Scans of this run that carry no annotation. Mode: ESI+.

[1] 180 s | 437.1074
mz:108.0450 int:136
mz:124.0870 int:178
mz:156.0120 int:363
mz:186.0334 int:92
mz:204.0435 int:264
mz:279.0916 int:535
mz:280.0983 int:122
mz:298.0646 int:94
mz:317.0402 int:149
mz:335.0490 int:323
mz:353.0601 int:236
mz:371.0705 int:1000
mz:372.0737 int:225
mz:373.0674 int:99

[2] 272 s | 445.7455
mz:398.3416 int:251
mz:399.3479 int:132
mz:445.7487 int:1000

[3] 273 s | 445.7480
mz:85.0276 int:20
mz:98.0963 int:26
mz:129.0553 int:16
mz:372.7177 int:36
mz:398.3432 int:507
mz:399.3462 int:168
mz:401.3556 int:15
mz:445.7484 int:1000

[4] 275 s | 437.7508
mz:85.0305 int:125
mz:98.0977 int:262
mz:129.0544 int:173
mz:398.3419 int:613
mz:399.3476 int:191
mz:437.7500 int:1000

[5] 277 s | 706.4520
mz:644.0123 int:49
mz:706.4537 int:1000

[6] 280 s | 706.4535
mz:644.0147 int:59
mz:706.4534 int:1000

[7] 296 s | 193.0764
mz:95.0617 int:1000
mz:96.0692 int:733
mz:107.0491 int:390
mz:123.0802 int:462
mz:135.0457 int:558
mz:138.0653 int:363

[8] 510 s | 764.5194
mz:184.0728 int:195
mz:313.2763 int:51
mz:330.2775 int:47
mz:337.2757 int:43
mz:341.3036 int:334
mz:457.2335 int:247
mz:458.2417 int:40
mz:459.2508 int:162
mz:623.5048 int:288
mz:624.5121 int:179
mz:625.5006 int:46
mz:627.5345 int:1000
mz:628.5400 int:176
mz:764.5251 int:57

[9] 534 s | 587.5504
mz:184.0754 int:27
mz:558.0173 int:40
mz:587.5498 int:1000

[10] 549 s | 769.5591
mz:146.9816 int:118
mz:164.0095 int:83
mz:184.0735 int:1000
mz:185.0738 int:67
mz:341.3041 int:127
mz:597.4850 int:131
mz:625.5146 int:82
mz:626.5211 int:57
mz:627.5325 int:355
mz:628.5356 int:104
mz:721.4772 int:74
mz:722.4774 int:74
mz:758.5635 int:123
mz:759.5807 int:56

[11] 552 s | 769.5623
mz:146.9813 int:135
mz:164.0071 int:85
mz:184.0733 int:1000
mz:341.3052 int:122
mz:597.4839 int:111
mz:603.5385 int:72
mz:625.5189 int:186
mz:626.5208 int:121
mz:627.5374 int:408
mz:628.5355 int:160
mz:721.4795 int:154
mz:758.5673 int:105
mz:759.5702 int:76
mz:766.5350 int:84

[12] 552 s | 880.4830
mz:86.0976 int:40
mz:184.0756 int:50
mz:283.0222 int:43
mz:289.9820 int:42
mz:305.9807 int:1000
mz:306.9825 int:183
mz:307.9826 int:70
mz:575.5003 int:48
mz:577.5181 int:283
mz:578.5237 int:100
mz:780.5585 int:52
mz:781.5511 int:60
mz:878.4925 int:47
mz:880.4788 int:556

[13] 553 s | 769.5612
mz:146.9824 int:144
mz:184.0735 int:1000
mz:341.3125 int:56
mz:597.4845 int:120
mz:598.4881 int:62
mz:603.5316 int:61
mz:625.5182 int:150
mz:626.5225 int:80
mz:627.5310 int:274
mz:628.5364 int:136
mz:721.4795 int:108
mz:722.4882 int:61
mz:758.5652 int:98
mz:759.5681 int:65

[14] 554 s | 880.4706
mz:104.1088 int:43
mz:146.9824 int:27
mz:184.0705 int:60
mz:303.9874 int:56
mz:305.9810 int:1000
mz:306.9817 int:173
mz:307.9810 int:53
mz:575.5131 int:50
mz:577.5186 int:230
mz:578.5247 int:85
mz:721.4711 int:50
mz:780.5501 int:59
mz:878.4631 int:30
mz:880.4752 int:573

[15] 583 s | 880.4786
mz:188.0903 int:68
mz:283.0186 int:105
mz:284.0042 int:75
mz:303.9846 int:84
mz:305.9811 int:1000
mz:306.9824 int:233
mz:307.9770 int:76
mz:575.5031 int:95
mz:577.5174 int:716
mz:578.5245 int:363
mz:579.5216 int:72
mz:599.4974 int:75
mz:878.4655 int:102
mz:880.4766 int:630

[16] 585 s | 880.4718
mz:86.0968 int:46
mz:283.0185 int:105
mz:283.9958 int:59
mz:303.9897 int:66
mz:305.9815 int:1000
mz:306.9830 int:222
mz:307.9824 int:78
mz:575.5076 int:39
mz:577.5210 int:575
mz:578.5214 int:224
mz:579.5307 int:66
mz:599.5001 int:52
mz:878.4771 int:77
mz:880.4735 int:382

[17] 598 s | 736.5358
mz:164.0091 int:11
mz:184.0738 int:104
mz:306.2771 int:25
mz:313.2669 int:11
mz:736.5334 int:1000

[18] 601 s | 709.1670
mz:184.0730 int:745
mz:185.0756 int:121
mz:186.0806 int:85
mz:571.4787 int:43
mz:707.1714 int:1000
mz:709.1688 int:513

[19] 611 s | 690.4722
mz:690.4711 int:1000
mz:690.9716 int:939

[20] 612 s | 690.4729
mz:690.4705 int:1000
mz:690.9716 int:580

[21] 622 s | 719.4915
mz:184.0728 int:663
mz:185.0797 int:39
mz:239.2393 int:45
mz:306.2796 int:255
mz:307.2820 int:39
mz:313.2705 int:36
mz:575.5024 int:181
mz:576.5091 int:84
mz:577.5183 int:138
mz:578.5156 int:37
mz:602.5197 int:46
mz:621.4775 int:53
mz:623.4950 int:53
mz:719.4913 int:1000

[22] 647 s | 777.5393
mz:146.9816 int:104
mz:184.0735 int:425
mz:261.2238 int:56
mz:263.2395 int:54
mz:337.2732 int:314
mz:338.2826 int:64
mz:339.2888 int:53
mz:371.2595 int:59
mz:575.5106 int:53
mz:595.4722 int:60
mz:597.4804 int:118
mz:617.5101 int:92
mz:775.5281 int:152
mz:777.5331 int:1000

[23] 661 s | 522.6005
mz:190.8994 int:43
mz:381.3337 int:54
mz:522.6005 int:1000

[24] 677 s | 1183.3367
mz:307.2623 int:94
mz:309.2798 int:389
mz:310.2817 int:68
mz:1179.3413 int:33
mz:1179.8365 int:41
mz:1180.3492 int:44
mz:1180.8547 int:53
mz:1181.3418 int:29
mz:1183.3379 int:1000

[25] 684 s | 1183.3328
mz:307.2673 int:42
mz:309.2800 int:222
mz:310.2869 int:69
mz:311.2897 int:22
mz:1179.3452 int:30
mz:1179.8318 int:55
mz:1180.3589 int:46
mz:1180.8546 int:64
mz:1183.3356 int:1000

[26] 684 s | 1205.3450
mz:307.2629 int:63
mz:309.2794 int:279
mz:310.2830 int:52
mz:1202.8708 int:29
mz:1205.3491 int:1000

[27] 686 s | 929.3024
mz:309.2788 int:179
mz:310.2810 int:65
mz:929.3029 int:1000

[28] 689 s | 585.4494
mz:529.3821 int:62
mz:585.4484 int:1000

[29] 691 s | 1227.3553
mz:307.2599 int:58
mz:309.2767 int:262
mz:310.2850 int:49
mz:929.6376 int:37
mz:1147.8132 int:33
mz:1224.3654 int:51
mz:1224.8698 int:28
mz:1225.3906 int:26
mz:1227.3604 int:1000

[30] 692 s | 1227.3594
mz:307.2630 int:59
mz:308.2652 int:30
mz:309.2783 int:198
mz:310.2845 int:75
mz:929.3006 int:27
mz:929.6451 int:38
mz:1224.8782 int:35
mz:1225.3894 int:25
mz:1227.3600 int:1000

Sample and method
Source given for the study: food metagenome
MS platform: maXis
Extract: ethanol
Method: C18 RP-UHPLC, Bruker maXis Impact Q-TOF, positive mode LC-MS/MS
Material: food and beverage
Project: Global Foodomics dataset 3500
Tags: food
MassIVE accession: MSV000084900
